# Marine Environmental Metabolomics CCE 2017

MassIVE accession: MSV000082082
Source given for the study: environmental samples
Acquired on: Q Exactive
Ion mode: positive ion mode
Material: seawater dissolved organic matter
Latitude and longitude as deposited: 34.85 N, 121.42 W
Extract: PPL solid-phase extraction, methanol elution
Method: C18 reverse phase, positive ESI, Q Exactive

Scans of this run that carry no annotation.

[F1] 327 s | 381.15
m/z 173.0961(36) / 215.1065(33) / 229.1224(38) / 257.1169(53) / 271.1327(33) / 275.1280(35) / 285.1118(36) / 299.1276(35) / 303.1228(45) / 317.1388(57) / 345.1333(37) / 349.1342(48) / 363.1422(60) / 381.1543(100)

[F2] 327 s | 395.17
m/z 215.1067(39) / 229.1217(42) / 243.1012(45) / 243.1380(38) / 257.1167(40) / 271.1326(55) / 299.1274(52) / 303.1226(40) / 313.1431(46) / 317.1389(47) / 331.1540(58) / 359.1495(57) / 377.1624(69) / 395.1720(100)

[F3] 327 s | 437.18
m/z 266.1358(100) / 271.1325(43) / 281.1168(44) / 285.1118(43) / 299.1281(45) / 313.1439(43) / 327.1228(41) / 331.1182(40) / 341.1388(42) / 355.1537(40) / 373.1681(59) / 401.1614(46) / 405.1647(53) / 419.1780(65)

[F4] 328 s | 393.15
m/z 227.1068(17) / 241.1219(19) / 255.1014(16) / 269.1171(23) / 283.1328(19) / 287.1284(18) / 301.1438(18) / 315.1225(23) / 329.1385(22) / 347.1494(22) / 361.1335(18) / 375.1447(32) / 375.1846(16) / 393.1537(100)

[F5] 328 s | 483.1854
m/z 95.0490(41) / 135.0803(39) / 163.0755(44) / 173.0960(41) / 227.1068(43) / 239.1082(50) / 269.1166(41) / 369.1312(48) / 387.1448(43) / 405.1595(51) / 433.1564(59) / 447.3481(80) / 465.1844(63) / 483.1863(100)

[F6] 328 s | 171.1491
m/z 83.0856(12) / 89.0709(74) / 171.1492(100)

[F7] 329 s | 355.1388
m/z 173.0960(61) / 175.0755(57) / 189.0910(80) / 203.1066(74) / 213.0917(56) / 217.0862(92) / 217.1216(62) / 231.1012(100) / 245.1169(67) / 249.1115(71) / 259.0961(65) / 277.1069(82) / 291.1242(89) / 323.1116(58)

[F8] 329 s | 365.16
m/z 199.1118(32) / 227.1070(34) / 241.1222(43) / 245.1165(30) / 255.1373(34) / 259.1325(37) / 287.1284(41) / 301.1147(46) / 301.1439(45) / 319.1544(44) / 329.1382(37) / 333.1425(38) / 347.1505(57) / 365.1610(100)

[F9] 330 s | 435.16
m/z 213.0921(52) / 241.1220(52) / 265.1223(49) / 269.1175(54) / 283.1325(57) / 311.1276(79) / 325.1426(54) / 329.1385(53) / 339.1239(70) / 357.1325(70) / 371.1495(54) / 399.1357(51) / 403.1406(81) / 417.1516(100)

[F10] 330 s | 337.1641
m/z 171.1169(44) / 203.1064(46) / 213.0913(44) / 231.1003(53) / 231.1369(41) / 245.1158(46) / 259.0952(47) / 259.1331(46) / 273.1486(65) / 291.1225(45) / 301.1430(58) / 319.1181(54) / 319.1551(73) / 337.1673(100)

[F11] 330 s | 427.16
m/z 201.0914(50) / 215.1068(62) / 257.1172(56) / 271.0966(56) / 285.1114(60) / 303.1225(69) / 313.1057(53) / 317.1388(52) / 331.1172(100) / 345.1335(57) / 349.1286(70) / 363.1483(56) / 377.1206(64) / 427.1553(91)

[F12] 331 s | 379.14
m/z 227.1071(22) / 241.1224(20) / 255.1010(20) / 255.1376(20) / 301.1073(21) / 301.1437(23) / 315.1226(23) / 315.1584(34) / 333.1338(20) / 333.1704(20) / 343.1547(27) / 361.1285(29) / 361.1662(36) / 379.1375(100)

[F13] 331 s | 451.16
m/z 119.0855(11) / 241.1230(11) / 267.1016(11) / 327.1540(11) / 355.1151(14) / 369.1685(11) / 373.1254(15) / 387.1421(15) / 401.1212(14) / 419.1289(12) / 433.1384(15) / 433.1887(13) / 447.3466(24) / 451.1559(100)

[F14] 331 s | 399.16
m/z 109.0649(64) / 201.0917(67) / 215.1068(69) / 229.1219(58) / 233.1161(62) / 243.1014(56) / 257.1164(56) / 261.1120(86) / 275.1270(59) / 289.1080(67) / 303.1224(100) / 321.1339(79) / 335.1485(56) / 349.1295(73)

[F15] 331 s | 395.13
m/z 229.0864(26) / 229.1225(30) / 271.1325(46) / 285.1481(29) / 299.1274(37) / 313.1429(33) / 317.1388(40) / 331.1543(45) / 345.1361(27) / 349.1656(28) / 359.1494(39) / 363.1513(38) / 377.1599(52) / 395.1307(100)

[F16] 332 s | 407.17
m/z 241.1224(23) / 269.1175(25) / 283.1326(24) / 297.1480(26) / 311.1270(23) / 315.1229(22) / 325.1437(22) / 329.1391(30) / 343.1549(32) / 361.1671(26) / 371.1501(22) / 375.1513(27) / 389.1617(46) / 407.1712(100)

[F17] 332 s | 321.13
m/z 145.1011(28) / 157.1012(28) / 187.1118(28) / 201.0903(28) / 215.1066(40) / 229.1215(35) / 243.1003(29) / 257.1170(32) / 257.1528(33) / 275.1281(45) / 285.1481(29) / 303.1236(40) / 303.1598(46) / 321.1340(100)

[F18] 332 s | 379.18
m/z 227.1068(32) / 255.1012(29) / 273.1127(28) / 283.1325(27) / 287.1286(32) / 301.1438(32) / 315.1228(32) / 315.1588(48) / 333.1336(34) / 343.1545(34) / 347.1158(32) / 361.1286(34) / 361.1661(48) / 379.1805(100)

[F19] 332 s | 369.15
m/z 189.0908(58) / 203.1062(71) / 217.1216(73) / 231.1012(79) / 245.1171(98) / 259.1320(59) / 263.1272(60) / 273.1120(92) / 291.1221(90) / 305.1380(97) / 319.1179(71) / 333.1330(67) / 351.1453(82) / 369.1482(100)

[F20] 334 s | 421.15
m/z 255.1019(9) / 269.1173(9) / 283.1330(8) / 297.1118(8) / 297.1483(10) / 325.1437(8) / 329.1387(9) / 343.1175(10) / 357.1743(11) / 375.1396(9) / 385.1682(9) / 389.1219(9) / 403.1316(13) / 421.1476(100)

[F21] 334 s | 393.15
m/z 227.1071(22) / 241.1227(25) / 269.1174(22) / 283.1327(18) / 287.1285(26) / 301.1433(17) / 315.1225(28) / 329.1382(30) / 333.1350(20) / 347.1491(24) / 357.1331(18) / 361.1315(21) / 375.1419(40) / 393.1544(100)

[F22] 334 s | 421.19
m/z 173.0966(34) / 269.1173(34) / 283.1327(39) / 315.1284(34) / 315.1548(37) / 339.1601(41) / 343.1162(38) / 357.1717(43) / 375.1434(37) / 385.1651(39) / 389.1212(37) / 403.1383(46) / 403.1823(60) / 421.1904(100)

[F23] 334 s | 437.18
m/z 243.1013(50) / 253.1230(58) / 267.1386(56) / 281.1166(51) / 299.1280(68) / 313.1433(89) / 341.1394(80) / 345.1353(51) / 359.1511(67) / 373.1699(70) / 391.1826(52) / 401.1587(65) / 405.1664(68) / 419.1737(100)

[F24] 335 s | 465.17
m/z 95.0493(49) / 109.0650(47) / 253.1228(53) / 281.1164(48) / 295.1331(46) / 313.1433(46) / 323.1275(48) / 341.1383(47) / 369.1319(57) / 387.1444(79) / 401.1626(56) / 433.1522(67) / 447.1646(78) / 447.3442(100)

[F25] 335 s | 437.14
m/z 281.1162(19) / 285.1115(20) / 295.1319(17) / 313.1430(23) / 327.1226(19) / 341.1388(24) / 355.1538(17) / 359.1137(16) / 359.1504(23) / 373.1680(25) / 401.1612(25) / 405.1631(22) / 419.1747(33) / 437.1422(100)

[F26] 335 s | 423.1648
m/z 253.1227(32) / 281.1170(30) / 299.1277(39) / 313.1400(27) / 327.1223(40) / 327.1591(29) / 345.1347(44) / 359.1497(43) / 363.1468(34) / 373.1302(28) / 377.1595(28) / 391.1440(36) / 405.1519(55) / 423.1701(100)

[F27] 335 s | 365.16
m/z 199.1118(27) / 213.1272(28) / 227.1070(32) / 241.1221(35) / 259.1331(35) / 269.1174(29) / 273.1482(27) / 287.1283(42) / 301.1436(55) / 319.1548(38) / 329.1382(32) / 333.1402(29) / 347.1506(57) / 365.1613(100)

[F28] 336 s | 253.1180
m/z 133.0759(3) / 134.0837(2) / 145.0760(1) / 147.0553(3) / 161.0709(31) / 189.0659(6) / 193.0972(11) / 194.1049(9) / 221.0923(18) / 253.1181(100)

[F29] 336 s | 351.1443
m/z 157.1012(30) / 185.0962(30) / 203.1064(28) / 227.1067(34) / 231.1010(29) / 245.1168(35) / 273.1125(37) / 287.1279(44) / 287.1637(27) / 305.1379(42) / 319.1236(28) / 333.1335(58) / 333.1701(28) / 351.1440(100)

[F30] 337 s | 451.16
m/z 295.1322(15) / 299.1272(14) / 313.1072(12) / 327.1227(16) / 327.1597(13) / 369.1709(12) / 373.1252(16) / 391.1374(12) / 419.1283(13) / 419.1872(14) / 433.1392(18) / 433.2018(12) / 447.3476(24) / 451.1538(100)

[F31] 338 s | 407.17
m/z 255.1384(22) / 269.1172(20) / 283.1325(23) / 297.1484(22) / 301.1432(23) / 311.1274(21) / 325.1438(20) / 329.1397(24) / 343.1550(29) / 347.1540(20) / 361.1667(20) / 375.1505(28) / 389.1609(36) / 407.1729(100)

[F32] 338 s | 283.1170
m/z 83.0493(7) / 125.0597(8) / 133.1012(16) / 149.0963(17) / 159.0807(8) / 161.0962(9) / 163.0755(8) / 177.0911(56) / 191.1066(13) / 205.0861(88) / 209.1165(10) / 223.0958(6) / 237.1122(100) / 283.1160(37)

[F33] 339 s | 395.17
m/z 215.1067(53) / 229.1223(53) / 243.1010(48) / 253.1224(50) / 257.1169(65) / 271.1327(80) / 285.1483(52) / 299.1277(69) / 313.1431(54) / 317.1388(76) / 331.1544(71) / 359.1494(66) / 377.1615(90) / 395.1722(100)

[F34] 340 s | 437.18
m/z 239.1075(72) / 267.1383(78) / 281.1168(69) / 285.1122(71) / 299.1280(79) / 313.1074(67) / 313.1437(69) / 341.1392(84) / 355.1555(69) / 359.1511(100) / 373.1673(93) / 387.1494(69) / 405.1693(74) / 419.1745(97)

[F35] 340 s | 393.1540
m/z 227.1070(18) / 241.1221(22) / 269.1174(25) / 287.1281(21) / 301.1439(21) / 315.1224(28) / 329.1384(24) / 333.1351(16) / 347.1503(24) / 357.1328(17) / 357.1720(18) / 361.1338(20) / 375.1413(31) / 393.1546(100)

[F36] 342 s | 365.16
m/z 199.1118(27) / 213.1275(27) / 227.1069(28) / 241.1226(31) / 259.1327(34) / 269.1171(25) / 273.1470(26) / 287.1279(42) / 301.1431(47) / 319.1542(37) / 329.1382(30) / 333.1379(25) / 347.1494(54) / 365.1603(100)

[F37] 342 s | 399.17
m/z 159.0803(58) / 173.0964(58) / 201.0912(52) / 215.1073(72) / 229.0861(52) / 243.1017(68) / 261.1118(73) / 275.1280(65) / 289.1075(64) / 303.1224(100) / 321.1338(78) / 349.1319(69) / 367.1443(58) / 381.1531(55)

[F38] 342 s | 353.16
m/z 145.1012(37) / 187.1116(42) / 215.1066(53) / 229.1224(68) / 233.1170(41) / 243.1375(41) / 257.1169(46) / 261.1118(47) / 271.1328(39) / 275.1277(55) / 289.1431(79) / 317.1379(48) / 335.1488(75) / 353.1594(100)

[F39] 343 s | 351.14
m/z 203.1066(24) / 227.1071(28) / 245.1168(31) / 259.1332(28) / 273.1125(32) / 283.1072(25) / 287.1282(33) / 287.1641(27) / 305.1385(36) / 319.0838(27) / 319.1225(23) / 333.1334(38) / 333.1702(30) / 351.1437(100)

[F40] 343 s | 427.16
m/z 199.0423(56) / 215.1068(68) / 243.1010(70) / 257.1172(56) / 271.0969(62) / 285.1121(63) / 289.1067(81) / 303.1226(70) / 331.1181(74) / 331.1543(61) / 349.1291(80) / 363.1442(60) / 395.1367(61) / 427.1547(100)

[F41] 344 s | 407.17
m/z 227.1070(16) / 255.1382(16) / 269.1172(17) / 283.1329(20) / 311.1272(20) / 315.1590(16) / 329.1395(20) / 343.1551(28) / 347.1525(16) / 361.1667(19) / 371.1492(20) / 375.1519(20) / 389.1628(34) / 407.1705(100)

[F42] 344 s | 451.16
m/z 299.1274(12) / 327.1235(14) / 327.1587(12) / 355.1215(12) / 355.1532(13) / 359.1508(12) / 373.1249(15) / 387.1406(14) / 401.1190(12) / 419.1295(14) / 433.1498(12) / 433.1989(13) / 447.3481(20) / 451.1533(100)

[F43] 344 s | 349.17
m/z 225.1279(31) / 229.1216(36) / 243.1373(37) / 257.1164(30) / 257.1533(38) / 271.1325(41) / 285.1485(48) / 289.1100(32) / 303.1230(38) / 303.1594(41) / 313.0800(37) / 313.1430(35) / 331.1546(59) / 349.1682(100)

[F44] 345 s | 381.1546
m/z 215.1066(26) / 229.1225(28) / 243.1013(32) / 257.1174(38) / 275.1282(27) / 285.1122(31) / 303.1229(40) / 317.1393(33) / 331.1183(22) / 335.1494(31) / 345.1331(24) / 349.1368(48) / 363.1443(43) / 381.1534(100)

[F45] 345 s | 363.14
m/z 171.1169(20) / 183.1166(21) / 229.1221(22) / 257.1161(25) / 285.1154(22) / 285.1445(20) / 299.1281(21) / 299.1637(21) / 317.1382(32) / 327.1593(21) / 331.1255(33) / 345.1338(36) / 345.1717(31) / 363.1437(100)

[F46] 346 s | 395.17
m/z 187.1116(40) / 215.1071(40) / 229.1222(45) / 257.1175(47) / 271.1327(55) / 285.1483(41) / 299.1276(61) / 313.1429(38) / 317.1384(60) / 331.1542(64) / 359.1498(58) / 363.1494(46) / 377.1616(65) / 395.1715(100)

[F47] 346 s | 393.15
m/z 227.1071(19) / 241.1218(23) / 255.1387(18) / 269.1173(23) / 283.1328(17) / 287.1281(17) / 301.1438(21) / 315.1220(26) / 329.1384(20) / 329.1748(19) / 347.1493(22) / 357.1321(17) / 375.1419(27) / 393.1537(100)

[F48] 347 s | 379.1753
m/z 227.1071(42) / 241.1224(50) / 255.1383(42) / 273.1130(43) / 283.1327(40) / 301.1069(45) / 301.1434(42) / 315.1225(41) / 315.1584(61) / 343.1549(49) / 347.1141(39) / 361.1275(52) / 361.1666(76) / 379.1770(100)

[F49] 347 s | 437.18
m/z 201.0904(52) / 239.1076(57) / 253.1221(74) / 299.1274(67) / 313.1423(71) / 327.1559(54) / 341.1387(83) / 355.1559(55) / 359.1500(77) / 373.1676(71) / 387.1449(61) / 401.1604(78) / 405.1657(66) / 419.1729(100)

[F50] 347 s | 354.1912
m/z 80.0496(20) / 88.0394(32) / 95.0855(24) / 138.0914(21) / 140.0707(16) / 166.0863(12) / 202.1226(38) / 203.1067(12) / 230.1175(12) / 234.1489(22) / 262.1436(43) / 294.1694(77) / 322.1653(12) / 354.1920(100)

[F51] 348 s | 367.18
m/z 187.1115(77) / 201.0911(86) / 215.1073(87) / 229.1221(75) / 243.1013(79) / 243.1383(73) / 275.1277(76) / 289.1069(85) / 289.1433(75) / 303.1592(100) / 331.1568(91) / 349.1284(80) / 349.1651(95) / 367.1766(100)

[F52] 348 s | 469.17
m/z 109.0651(43) / 163.0757(44) / 175.0758(43) / 215.1068(48) / 241.1220(46) / 285.1119(50) / 313.1064(58) / 327.1225(44) / 331.1184(44) / 341.1387(51) / 373.1248(61) / 391.1374(63) / 419.1340(42) / 447.3457(100)

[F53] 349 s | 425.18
m/z 215.1071(63) / 241.1228(70) / 269.1166(64) / 273.1127(77) / 283.1328(71) / 287.1277(68) / 301.1432(82) / 315.1227(65) / 329.1382(98) / 347.1499(100) / 361.1672(72) / 375.1461(77) / 389.1613(66) / 407.1756(67)

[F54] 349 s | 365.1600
m/z 157.1015(23) / 171.1168(24) / 199.1118(27) / 227.1071(24) / 241.1221(34) / 259.1321(28) / 273.1127(26) / 287.1278(34) / 301.1433(46) / 305.1382(23) / 319.1541(37) / 329.1378(27) / 347.1497(48) / 365.1597(100)

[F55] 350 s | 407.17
m/z 241.1222(22) / 269.1170(24) / 283.1328(30) / 297.1485(23) / 301.1438(23) / 315.1235(20) / 329.1388(31) / 343.1543(33) / 347.1501(22) / 361.1659(25) / 371.1491(26) / 375.1490(21) / 389.1606(42) / 407.1704(100)

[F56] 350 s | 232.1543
m/z 95.0855(5) / 97.0648(16) / 101.0961(15) / 113.0960(8) / 129.0910(100) / 155.1067(50) / 157.0860(24) / 197.1173(5) / 215.1280(28)

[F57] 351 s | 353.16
m/z 173.0963(46) / 187.1119(45) / 201.0907(49) / 215.1067(56) / 229.1221(73) / 257.1171(60) / 261.1118(46) / 275.1277(75) / 289.1434(70) / 303.1230(45) / 307.1536(52) / 317.1383(60) / 335.1487(83) / 353.1591(100)

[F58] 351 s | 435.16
m/z 269.1175(11) / 283.1329(11) / 297.1484(12) / 311.1271(15) / 329.1394(11) / 339.1223(13) / 357.1338(13) / 371.1490(12) / 371.1898(11) / 375.1425(12) / 389.1558(12) / 403.1384(14) / 417.1476(19) / 435.1639(100)

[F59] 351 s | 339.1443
m/z 173.0965(48) / 201.0913(58) / 215.1073(57) / 219.1016(54) / 233.1169(67) / 243.1012(46) / 261.1117(79) / 275.1279(59) / 279.1214(59) / 289.1073(46) / 293.1383(63) / 307.1188(45) / 321.1333(70) / 339.1429(100)

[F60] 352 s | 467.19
m/z 269.1174(44) / 283.0964(44) / 283.1321(57) / 297.1122(47) / 311.1278(57) / 315.1226(46) / 329.1387(48) / 343.1531(54) / 371.1515(59) / 389.1652(54) / 431.1698(44) / 435.1761(46) / 447.3468(100) / 449.1823(58)
